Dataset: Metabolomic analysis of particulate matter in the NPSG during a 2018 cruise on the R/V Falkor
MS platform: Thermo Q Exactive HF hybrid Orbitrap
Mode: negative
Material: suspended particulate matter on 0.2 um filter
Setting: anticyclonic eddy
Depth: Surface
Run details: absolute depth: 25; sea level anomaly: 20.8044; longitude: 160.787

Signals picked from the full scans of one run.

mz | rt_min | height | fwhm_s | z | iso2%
375.119 | 10.94 | 2.1e5 | 11 | - | -
60.870 | 10.95 | 5.0e5 | 9 | - | -
352.146 | 10.95 | 3.6e5 | 10 | - | -
191.056 | 10.95 | 3.2e5 | 58 | - | -
172.010 | 10.95 | 1.1e5 | 15 | - | -
201.113 | 10.95 | 8.1e4 | 5 | - | -
172.957 | 10.98 | 3.6e5 | 74 | - | -
245.103 | 10.98 | 7.9e4 | 28 | - | -
132.029 | 11.00 | 4.9e5 | 17 | - | -
341.109 | 11.00 | 1.9e5 | 8 | - | -
61.027 | 11.01 | 2.8e5 | 40 | - | -
101.034 | 11.01 | 1.1e5 | 28 | - | -
158.007 | 11.01 | 9.2e4 | 5 | - | -
131.034 | 11.03 | 4.7e5 | 25 | - | -
171.102 | 11.03 | 1.1e5 | 14 | - | -
60.981 | 11.04 | 4.3e5 | 7 | - | -
333.155 | 11.04 | 1.0e5 | 10 | - | -
118.040 | 11.06 | 2.3e5 | 6 | - | -
227.300 | 11.06 | 1.7e5 | 20 | - | -
155.999 | 11.09 | 2.3e5 | 43 | - | -
117.055 | 11.09 | 9.2e4 | 5 | - | -
149.994 | 11.10 | 1.2e5 | 59 | - | -
156.942 | 11.10 | 9.0e4 | 13 | - | -
190.974 | 11.12 | 4.5e5 | 190 | - | -
152.034 | 11.12 | 8.4e4 | 5 | - | -
171.138 | 11.12 | 7.8e4 | 16 | - | -
217.108 | 11.12 | 6.9e4 | 6 | - | -
61.010 | 11.13 | 1.9e5 | 27 | - | -
213.149 | 11.13 | 1.7e5 | 109 | - | -
61.017 | 11.16 | 3.9e5 | 18 | - | -
113.060 | 11.16 | 1.0e5 | 12 | - | -
148.032 | 11.16 | 7.1e4 | 9 | - | -
231.087 | 11.18 | 1.2e5 | 7 | - | -
333.156 | 11.18 | 9.9e4 | 14 | - | -
154.946 | 11.19 | 1.1e5 | 13 | - | -
103.039 | 11.19 | 1.0e5 | 22 | - | -
60.957 | 11.21 | 2.1e5 | 13 | - | -
196.025 | 11.21 | 1.7e5 | 24 | - | -
130.040 | 11.22 | 2.9e5 | 12 | - | -
137.035 | 11.22 | 1.1e5 | 14 | - | -
177.040 | 11.24 | 2.1e5 | 60 | - | -
60.973 | 11.26 | 1.0e5 | 22 | - | -
83.049 | 11.26 | 9.8e4 | 5 | - | -
117.091 | 11.26 | 7.3e4 | 11 | - | -
84.008 | 11.27 | 1.2e5 | 23 | - | -
202.073 | 11.27 | 9.7e4 | 10 | - | -
94.956 | 11.27 | 9.2e4 | 20 | - | -
171.067 | 11.29 | 3.1e5 | 8 | - | -
213.073 | 11.29 | 1.1e5 | 8 | - | -
133.984 | 11.30 | 3.9e5 | 26 | - | -
90.009 | 11.30 | 1.2e5 | 13 | - | -
134.035 | 11.33 | 3.6e5 | 15 | - | -
120.056 | 11.33 | 3.6e5 | 25 | - | -
191.975 | 11.33 | 1.8e5 | 168 | - | -
144.056 | 11.33 | 1.4e5 | 9 | - | -
93.008 | 11.33 | 1.3e5 | 13 | - | -
187.061 | 11.33 | 1.2e5 | 13 | - | -
198.078 | 11.33 | 1.0e5 | 9 | - | -
89.023 | 11.33 | 1.0e5 | 17 | - | -
216.089 | 11.33 | 8.3e4 | 5 | - | -
173.082 | 11.33 | 7.1e4 | 6 | - | -
145.051 | 11.35 | 4.7e5 | 10 | - | -
65.013 | 11.35 | 4.3e5 | 4 | - | -
92.024 | 11.35 | 4.2e5 | 6 | - | -
68.013 | 11.35 | 4.0e5 | 5 | - | -
136.051 | 11.35 | 3.8e5 | 4 | - | -
148.051 | 11.35 | 3.6e5 | 7 | - | -
82.040 | 11.35 | 3.4e5 | 4 | - | -
121.051 | 11.35 | 3.3e5 | 8 | - | -
82.029 | 11.35 | 3.1e5 | 9 | - | -
157.051 | 11.35 | 3.0e5 | 16 | - | -
150.066 | 11.35 | 2.8e5 | 9 | - | -
122.035 | 11.35 | 2.6e5 | 6 | - | -
65.997 | 11.35 | 2.2e5 | 16 | - | -
110.035 | 11.35 | 2.1e5 | 5 | - | -
86.024 | 11.35 | 2.1e5 | 6 | - | -
111.055 | 11.35 | 2.0e5 | 6 | - | -
124.050 | 11.35 | 1.9e5 | 5 | - | -
107.024 | 11.35 | 1.8e5 | 18 | - | -
189.077 | 11.35 | 1.6e5 | 12 | - | -
125.035 | 11.35 | 1.1e5 | 13 | - | -
77.053 | 11.36 | 2.4e5 | 11 | - | -
74.024 | 11.36 | 1.2e5 | 6 | - | -
135.982 | 11.36 | 7.5e4 | 9 | - | -
171.102 | 11.39 | 1.0e5 | 8 | - | -
114.935 | 11.41 | 3.4e5 | 137 | - | -
60.977 | 11.41 | 1.2e5 | 26 | - | -
148.961 | 11.42 | 3.5e5 | 109 | - | -
80.011 | 11.42 | 1.1e5 | 17 | - | -
154.946 | 11.42 | 9.8e4 | 8 | - | -
227.299 | 11.45 | 1.6e5 | 8 | - | -
110.035 | 11.47 | 1.5e5 | 11 | - | -
233.103 | 11.47 | 1.0e5 | 11 | - | -
187.062 | 11.47 | 9.8e4 | 9 | - | -
83.049 | 11.47 | 8.4e4 | 6 | - | -
73.028 | 11.48 | 3.4e5 | 108 | - | -
60.974 | 11.48 | 1.8e5 | 42 | - | -
245.103 | 11.48 | 9.5e4 | 21 | - | -
113.060 | 11.48 | 8.8e4 | 11 | - | -
337.906 | 11.50 | 5.4e5 | 167 | - | -
275.114 | 11.52 | 9.3e4 | 14 | - | -
171.015 | 11.53 | 3.5e5 | 13 | - | -
173.082 | 11.53 | 9.5e4 | 11 | - | -
89.023 | 11.53 | 8.7e4 | 11 | - | -
187.097 | 11.55 | 1.1e5 | 19 | - | -
156.942 | 11.55 | 9.4e4 | 9 | - | -
256.237 | 11.55 | 7.6e4 | 8 | - | -
133.984 | 11.56 | 3.8e5 | 85 | - | -
198.078 | 11.56 | 1.1e5 | 14 | - | -
171.138 | 11.56 | 8.0e4 | 16 | - | -
143.107 | 11.58 | 2.1e5 | 28 | - | -
217.108 | 11.58 | 1.1e5 | 29 | - | -
60.870 | 11.59 | 5.2e5 | 4 | - | -
61.027 | 11.59 | 2.4e5 | 13 | - | -
227.300 | 11.59 | 1.7e5 | 14 | - | -
137.035 | 11.59 | 6.8e4 | 8 | - | -
93.008 | 11.61 | 1.4e5 | 7 | - | -
61.009 | 11.64 | 1.6e5 | 36 | - | -
60.870 | 11.65 | 4.0e5 | 6 | - | -
213.073 | 11.68 | 8.3e4 | 7 | - | -
60.967 | 11.70 | 5.5e5 | 10 | - | -
163.062 | 11.70 | 3.7e5 | 6 | - | -
124.051 | 11.70 | 1.9e5 | 22 | - | -
65.997 | 11.70 | 1.7e5 | 9 | - | -
421.075 | 11.71 | 9.4e4 | 10 | - | -
215.092 | 11.73 | 1.9e5 | 10 | - | -
171.102 | 11.74 | 1.1e5 | 11 | - | -
560.876 | 11.74 | 8.8e4 | 9 | - | -
105.045 | 11.76 | 4.3e5 | 12 | - | -
130.040 | 11.76 | 3.9e5 | 5 | - | -
118.040 | 11.76 | 3.5e5 | 6 | - | -
131.035 | 11.76 | 3.5e5 | 8 | - | -
134.035 | 11.76 | 3.1e5 | 10 | - | -
147.067 | 11.76 | 1.6e5 | 11 | - | -
149.046 | 11.76 | 9.6e4 | 7 | - | -
93.033 | 11.77 | 2.1e5 | 20 | - | -
90.009 | 11.77 | 1.4e5 | 11 | - | -
101.034 | 11.77 | 1.3e5 | 13 | - | -
114.019 | 11.77 | 1.2e5 | 8 | - | -
65.013 | 11.79 | 4.9e5 | 10 | - | -
82.029 | 11.79 | 4.4e5 | 5 | - | -
92.024 | 11.79 | 3.8e5 | 11 | - | -
81.045 | 11.79 | 2.9e5 | 5 | - | -
111.055 | 11.79 | 2.2e5 | 15 | - | -
75.008 | 11.79 | 1.7e5 | 77 | - | -
138.066 | 11.79 | 1.6e5 | 16 | - | -
61.004 | 11.79 | 1.4e5 | 6 | - | -
99.019 | 11.79 | 1.4e5 | 12 | - | -
123.901 | 11.81 | 3.7e5 | 26 | - | -
61.009 | 11.81 | 1.7e5 | 11 | - | -
61.027 | 11.82 | 2.5e5 | 11 | - | -
60.967 | 11.84 | 4.8e5 | 6 | - | -
60.869 | 11.84 | 4.6e5 | 7 | - | -
179.056 | 11.84 | 1.6e5 | 12 | - | -
110.035 | 11.88 | 1.8e5 | 8 | - | -
61.009 | 11.90 | 1.5e5 | 10 | - | -
103.998 | 11.90 | 8.5e4 | 16 | - | -
168.004 | 11.90 | 6.9e4 | 10 | - | -
61.036 | 11.91 | 1.9e5 | 21 | - | -
60.978 | 11.91 | 1.2e5 | 8 | - | -
157.015 | 11.91 | 9.5e4 | 8 | - | -
96.056 | 11.91 | 7.6e4 | 6 | - | -
145.051 | 11.93 | 5.4e5 | 5 | - | -
133.051 | 11.93 | 3.4e5 | 5 | - | -
131.035 | 11.93 | 3.0e5 | 5 | - | -
107.024 | 11.93 | 1.4e5 | 8 | - | -
147.067 | 11.93 | 1.2e5 | 5 | - | -
162.066 | 11.93 | 1.1e5 | 9 | - | -
213.073 | 11.93 | 1.0e5 | 14 | - | -
155.071 | 11.96 | 9.4e4 | 5 | - | -
233.103 | 11.96 | 9.3e4 | 11 | - | -
165.019 | 11.97 | 4.4e5 | 17 | - | -
173.008 | 12.00 | 2.1e5 | 28 | - | -
132.867 | 12.00 | 8.5e4 | 9 | - | -
61.027 | 12.02 | 2.3e5 | 14 | - | -
61.005 | 12.02 | 1.9e5 | 13 | - | -
60.978 | 12.02 | 1.5e5 | 8 | - | -
89.023 | 12.02 | 1.1e5 | 26 | - | -
116.933 | 12.03 | 2.0e5 | 133 | - | -
317.161 | 12.03 | 9.9e4 | 6 | - | -
115.003 | 12.05 | 1.2e5 | 15 | - | -
60.973 | 12.07 | 1.3e5 | 7 | - | -
206.952 | 12.08 | 1.7e5 | 78 | - | -
84.008 | 12.08 | 1.4e5 | 84 | - | -
133.013 | 12.10 | 5.2e5 | 19 | - | -
227.301 | 12.11 | 2.0e5 | 22 | - | -
102.988 | 12.11 | 1.3e5 | 72 | - | -
116.928 | 12.11 | 8.4e4 | 14 | - | -
289.130 | 12.13 | 1.8e5 | 61 | - | -
249.970 | 12.13 | 1.5e5 | 195 | - | -
173.082 | 12.13 | 1.2e5 | 10 | - | -
237.124 | 12.14 | 9.7e4 | 8 | - | -
61.009 | 12.17 | 1.7e5 | 25 | - | -
60.974 | 12.19 | 1.4e5 | 16 | - | -
171.138 | 12.19 | 9.6e4 | 31 | - | -
61.027 | 12.20 | 2.6e5 | 12 | - | -
60.957 | 12.20 | 2.2e5 | 19 | - | -
146.071 | 12.20 | 1.8e5 | 11 | - | -
123.019 | 12.20 | 1.0e5 | 10 | - | -
108.038 | 12.20 | 9.8e4 | 10 | - | -
